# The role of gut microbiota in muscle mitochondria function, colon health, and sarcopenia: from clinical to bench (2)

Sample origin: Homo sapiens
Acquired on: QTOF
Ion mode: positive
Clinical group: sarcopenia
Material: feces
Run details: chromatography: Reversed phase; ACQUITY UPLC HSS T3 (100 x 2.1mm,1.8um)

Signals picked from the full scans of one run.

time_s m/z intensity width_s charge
151 303.2 7.3e2 3 -
151 242.1 7.2e2 7 -
151 257.2 4.9e2 2 -
151 258.2 4.7e2 3 -
151 225.1 3.5e2 4 -
152 174.1 1.4e3 3 -
152 294.2 1.2e3 5 -
152 196.1 1.9e3 4 -
152 206.1 5.6e2 2 -
152 220.1 4.6e2 3 -
153 316.2 1.2e3 3 -
153 259.1 1.0e3 3 -
153 349.2 9.1e2 4 -
153 337.2 6.7e2 7 -
153 224.1 5.8e2 4 -
153 266.2 4.2e2 8 -
153 264.2 1.4e3 3 -
153 288.1 4.0e2 5 -
153 183.1 3.4e2 2 -
154 184.1 4.9e2 3 -
154 94.0 3.5e2 11 -
155 125.0 3.9e2 29 -
155 171.2 3.9e2 2 -
155 255.1 3.6e2 3 -
155 235.1 3.0e2 5 -
155 278.1 4.9e2 4 -
155 177.9 4.1e2 33 -
155 116.1 3.7e2 4 -
155 130.1 3.1e2 3 -
156 260.1 7.2e2 2 -
156 141.0 4.8e2 52 -
156 234.1 4.0e2 3 -
156 358.2 3.7e2 4 -
156 217.1 3.7e2 3 -
156 287.1 2.6e2 3 -
156 238.1 1.6e3 3 -
156 156.1 1.3e3 4 -
156 202.1 1.0e3 3 -
156 350.2 8.2e2 4 -
156 245.2 5.6e2 3 -
156 335.1 4.2e2 2 -
156 289.9 3.4e2 10 -
157 240.1 2.2e3 3 1
157 140.1 1.9e3 3 -
157 314.2 1.6e3 3 -
157 180.1 1.3e3 3 -
157 72.0 3.0e2 7 -
157 216.1 2.3e3 3 -
157 143.0 9.9e2 96 -
157 165.1 3.5e2 6 -
157 72.1 3.5e2 6 -
157 225.1 2.9e2 2 -
158 339.2 8.6e2 5 -
158 213.1 4.2e2 7 -
158 291.1 2.5e2 2 -
158 327.2 1.7e3 3 -
158 269.1 3.9e2 8 -
159 236.1 1.1e3 3 -
159 253.1 1.0e3 4 -
159 287.2 5.1e2 4 -
159 369.1 4.9e2 3 -
159 244.2 4.1e2 4 -
159 321.2 8.2e2 3 -
159 246.1 5.1e2 3 -
159 133.1 4.4e2 2 -
159 344.2 2.7e2 2 -
160 421.2 1.9e3 4 1
160 212.1 8.9e2 2 -
160 257.2 5.2e2 9 -
160 89.1 5.1e2 2 -
160 97.0 3.5e2 9 -
160 197.1 8.0e2 2 -
160 166.1 7.3e2 2 -
160 183.1 6.2e2 8 -
160 252.2 6.2e2 3 -
160 230.1 4.7e2 2 -
160 138.1 3.7e2 2 -
161 248.1 1.6e3 3 1
161 341.2 1.5e3 3 -
161 212.1 9.3e2 2 -
161 138.1 7.3e2 2 -
161 184.1 5.8e2 2 -
161 343.2 4.4e2 7 -
161 335.2 3.9e2 6 -
161 280.2 3.4e2 3 -
161 243.1 1.6e3 4 -
161 265.2 9.7e2 2 -
161 130.1 5.3e2 17 -
161 167.1 3.6e2 5 -
161 72.1 3.5e2 2 -
161 363.2 3.4e2 5 -
161 139.1 3.3e2 3 -
161 263.1 3.3e2 8 -
162 159.0 2.3e3 14 -
162 349.2 1.2e3 4 -
162 292.2 1.0e3 4 -
162 331.2 5.9e2 5 -
162 309.1 5.7e2 6 -
162 357.2 3.1e2 3 -
162 254.1 2.9e2 7 -
162 239.1 7.6e2 4 -
162 141.1 4.8e2 2 -
162 309.2 4.0e2 6 -
162 94.0 3.5e2 12 -
163 159.1 1.9e3 3 1
163 237.2 1.1e3 4 -
163 142.1 8.9e2 2 -
163 128.1 1.5e3 3 -
163 197.1 1.4e3 5 -
163 311.1 1.3e3 3 -
163 215.1 7.3e2 7 -
163 239.1 6.8e2 9 -
163 329.2 2.7e2 4 -
164 213.2 9.0e2 4 -
164 127.1 4.6e2 14 -
164 378.2 4.3e2 6 -
164 155.1 3.8e2 4 -
164 137.0 3.7e2 18 -
164 314.2 3.5e2 2 -
164 288.2 1.2e3 3 1
164 304.1 8.9e2 3 -
164 449.2 5.6e2 2 -
164 218.1 5.1e2 2 -
164 70.1 3.6e2 19 -
165 260.1 2.1e3 3 1
165 227.1 2.1e3 3 -
165 300.1 1.5e3 3 -
165 444.2 1.4e3 2 -
165 264.1 1.0e3 3 -
165 278.1 9.0e2 3 -
165 278.1 8.8e2 3 -
165 153.1 8.1e2 7 -
165 81.1 6.3e2 15 -
165 335.2 4.5e2 6 -
165 155.1 3.5e2 3 -
165 72.0 3.3e2 6 -
165 208.1 4.2e2 3 -
165 291.1 4.0e2 12 -
165 123.1 3.2e2 4 -
166 210.1 1.5e3 3 -
166 365.2 7.2e2 4 -
166 259.1 5.6e2 2 -
166 184.1 5.6e2 4 -
166 120.1 3.9e2 3 -
166 154.0 3.8e2 10 -
166 199.1 3.2e2 20 -
166 235.1 3.1e2 4 -
166 79.1 2.7e2 4 -
166 216.1 7.5e2 2 -
166 263.1 4.5e2 8 -
166 232.1 4.1e2 2 -
166 111.0 3.2e2 7 -
166 323.2 2.8e2 3 -
166 282.1 2.7e2 2 -
167 251.2 1.5e3 4 -
167 259.2 9.2e2 2 -
167 281.1 7.4e2 4 -
167 201.0 6.9e2 7 -
167 195.1 6.6e2 18 -
167 113.0 3.8e2 12 -
167 597.3 3.7e2 8 -
167 241.1 3.3e2 8 -
167 116.0 2.6e2 3 -
167 187.2 2.3e3 4 -
167 285.2 1.4e3 2 -
167 213.1 6.3e2 12 -
167 367.1 4.1e2 3 -
167 279.1 3.5e2 4 -
167 91.0 3.0e2 3 -
168 465.2 1.4e3 3 -
168 290.1 1.1e3 2 -
168 245.2 1.0e3 7 -
168 173.2 9.2e2 3 -
168 156.1 7.0e2 2 -
168 329.2 6.1e2 4 -
168 201.1 4.4e2 2 -
168 84.1 3.9e2 19 -
168 267.2 3.7e2 6 -
168 197.1 1.3e3 2 -
168 263.1 5.3e2 7 -
168 93.1 3.5e2 10 -
168 258.1 3.4e2 3 -
168 77.0 2.5e2 4 -
169 328.2 5.3e2 4 -
169 136.0 3.3e2 2 -
169 137.1 5.7e2 2 -
169 324.2 4.2e2 4 -
169 293.2 3.7e2 16 -
170 182.1 1.8e3 3 -
170 268.1 1.0e3 3 -
170 229.1 9.4e2 5 -
170 252.1 8.5e2 4 -
170 238.1 6.7e2 3 -
170 298.2 6.1e2 9 -
170 136.1 5.9e2 4 -
170 435.2 5.8e2 3 -
170 126.1 4.2e2 9 -
170 136.1 3.3e2 4 -
170 189.1 1.9e3 3 -
170 146.1 1.7e3 4 -
170 130.2 1.7e3 5 -
170 144.1 1.3e3 5 -
170 218.2 8.5e2 3 -
170 221.1 6.5e2 4 -
170 260.2 6.4e2 3 -
170 228.1 4.2e2 3 -
170 625.3 2.9e2 2 -
170 266.1 2.5e2 6 -
171 314.2 1.5e3 3 -
171 304.1 1.0e3 4 -
171 358.2 1.5e3 3 -
171 363.2 1.5e3 3 -
171 187.2 1.5e3 5 -
171 295.1 9.5e2 3 -
171 246.2 4.4e2 8 -
171 334.2 3.8e2 3 -
172 91.1 1.4e3 2 -
172 153.1 7.0e2 4 -
172 306.2 3.6e2 4 -
172 212.1 1.9e3 3 -
172 152.1 3.1e2 3 -
173 210.1 1.2e3 4 -
173 321.2 9.7e2 5 -
173 224.1 4.3e2 3 -
173 141.1 2.8e2 2 -
173 191.0 3.6e2 10 -
174 313.2 7.6e2 3 -
174 208.1 1.3e3 6 -
174 291.2 5.7e2 4 -
174 239.2 4.4e2 4 -
174 72.0 2.5e2 4 -
175 157.0 2.2e3 66 -
175 159.0 2.0e3 4 -
175 144.1 1.2e3 3 -
175 167.1 7.2e2 14 -
175 303.1 6.5e2 6 -
175 292.2 6.0e2 2 -
175 113.0 2.8e2 4 -
175 385.2 2.7e2 2 -
175 272.1 8.4e2 3 -
175 104.1 7.8e2 2 -
175 251.2 5.6e2 9 -
175 357.2 5.6e2 4 -
175 202.1 4.8e2 2 -
175 175.0 4.5e2 7 -
176 217.1 8.6e2 3 -
176 169.1 7.2e2 28 -
176 171.1 6.7e2 4 -
176 263.1 5.4e2 3 -
176 318.1 3.9e2 3 -
176 141.1 3.5e2 3 -
176 165.1 3.5e2 7 -
176 155.1 8.9e2 4 -
176 479.2 6.8e2 6 -
176 95.0 6.8e2 45 -
176 209.1 5.4e2 11 -
176 84.1 4.2e2 6 -
177 187.2 1.8e3 8 -
177 239.1 9.7e2 4 -
177 211.1 6.6e2 24 -
177 541.3 5.0e2 3 -
177 295.2 4.8e2 2 -
177 162.1 2.0e3 3 -
177 114.1 1.5e3 4 -
177 180.1 1.2e3 3 -
177 230.0 1.0e3 3 -
177 191.1 8.5e2 5 -
177 166.1 5.4e2 4 -
177 172.1 4.7e2 6 -
177 141.1 4.0e2 3 -
177 243.1 3.5e2 2 -
177 72.0 3.0e2 4 -
178 255.1 1.6e3 6 -
178 267.1 1.5e3 4 -
178 286.1 1.3e3 5 1
178 273.1 6.3e2 2 -
178 256.1 6.1e2 3 -
178 131.1 3.6e2 4 -
178 174.1 1.8e3 10 -
178 214.2 1.1e3 3 -
178 139.1 6.9e2 5 -
178 331.2 6.6e2 4 -
178 338.2 2.7e2 2 -
179 86.1 1.2e3 4 -
179 194.1 1.1e3 3 -
179 273.2 8.3e2 3 -
179 225.1 6.6e2 7 -
179 101.0 5.7e2 5 -
179 73.0 3.6e2 2 -
179 231.2 2.9e2 2 -
179 148.1 2.2e3 3 -
179 159.0 1.6e3 53 -
179 228.1 1.1e3 4 -
179 168.1 6.8e2 2 -
179 175.0 4.7e2 32 -
179 337.2 3.6e2 13 -
179 126.1 3.3e2 4 -
179 328.2 2.9e2 4 -
179 338.2 2.8e2 5 -
180 260.1 8.1e2 3 -
180 153.1 7.5e2 22 -
180 245.2 7.3e2 3 -
180 273.2 5.1e2 5 -
180 325.2 1.9e3 3 -
180 237.1 1.8e3 3 -
180 197.1 9.7e2 4 -
180 232.1 9.1e2 3 -
180 115.1 8.4e2 3 -
180 198.1 7.3e2 7 -
180 213.1 5.8e2 22 -
180 280.1 4.9e2 4 -
180 91.0 4.5e2 9 -
180 281.1 4.4e2 6 -
180 293.1 4.0e2 11 -
181 269.1 1.8e3 3 -
181 207.1 1.2e3 4 -
181 433.2 1.1e3 3 -
181 234.1 1.0e3 4 -
181 126.1 1.0e3 2 -
181 428.2 8.3e2 3 -
181 316.2 8.0e2 3 -
181 215.1 7.3e2 3 -
181 151.1 6.9e2 8 -
181 179.1 5.7e2 5 -
181 97.1 5.2e2 9 -
181 79.1 4.3e2 20 -
181 291.1 3.6e2 2 -
181 83.1 3.3e2 3 -
181 72.1 2.9e2 5 -
181 367.1 2.9e2 3 -
181 236.2 1.3e3 4 1
181 227.1 6.8e2 8 -
181 111.1 5.5e2 6 -
181 312.2 5.3e2 3 -
181 145.1 4.2e2 2 -
181 224.1 3.8e2 2 -
182 173.1 1.5e3 3 -
182 191.1 1.3e3 2 -
182 107.1 5.0e2 11 -
182 185.1 2.3e3 3 -
182 82.1 1.8e3 3 -
182 223.0 1.4e3 3 -
182 209.1 1.1e3 6 -
182 333.2 1.0e3 2 -
182 349.2 8.3e2 5 -
182 229.1 8.1e2 3 -
182 113.1 7.7e2 3 -
182 95.1 7.1e2 11 -
182 253.1 6.2e2 12 -
182 266.2 6.1e2 5 -
182 283.1 5.2e2 3 -
182 255.1 4.0e2 22 -
182 130.2 3.9e2 13 -
182 123.0 3.4e2 9 -
183 435.2 1.6e3 3 1
183 264.1 6.1e2 3 -
183 109.1 5.3e2 37 -
183 245.1 2.6e2 2 -
183 402.2 1.3e3 2 -
183 248.1 1.0e3 2 -
183 173.1 6.4e2 3 -
183 331.2 3.0e2 2 -
184 212.1 1.1e3 3 -
184 407.2 8.5e2 3 -
184 182.1 6.1e2 2 -
184 269.1 5.7e2 2 -
184 317.1 3.7e2 5 -
184 239.2 3.7e2 4 -
184 273.2 1.9e3 3 1
184 229.1 1.1e3 3 -
184 248.1 9.7e2 8 -
184 299.2 3.8e2 4 -
184 335.2 3.5e2 3 -
184 541.2 3.5e2 2 -
184 281.1 3.3e2 6 -
185 409.2 1.9e3 3 -
185 320.2 1.8e3 2 -
185 227.1 6.7e2 2 -
185 231.1 5.9e2 3 -
185 199.0 4.7e2 2 -
185 214.1 4.4e2 3 -
185 202.0 4.3e2 3 -
185 125.1 3.1e2 3 -
185 265.1 1.0e3 11 -
185 275.1 8.8e2 3 -
185 194.2 7.2e2 3 -
185 223.1 5.5e2 17 -
185 532.2 5.3e2 3 -
185 313.2 4.3e2 6 -
185 324.2 3.9e2 3 -
185 327.2 3.8e2 4 -
185 97.1 3.3e2 12 -
186 333.2 1.7e3 5 1
186 127.0 9.6e2 4 -
186 311.2 9.2e2 6 -
186 269.1 6.1e2 2 -
186 131.9 5.8e2 12 -
186 260.2 4.6e2 3 -
186 283.1 4.1e2 23 -
186 168.0 3.5e2 3 -
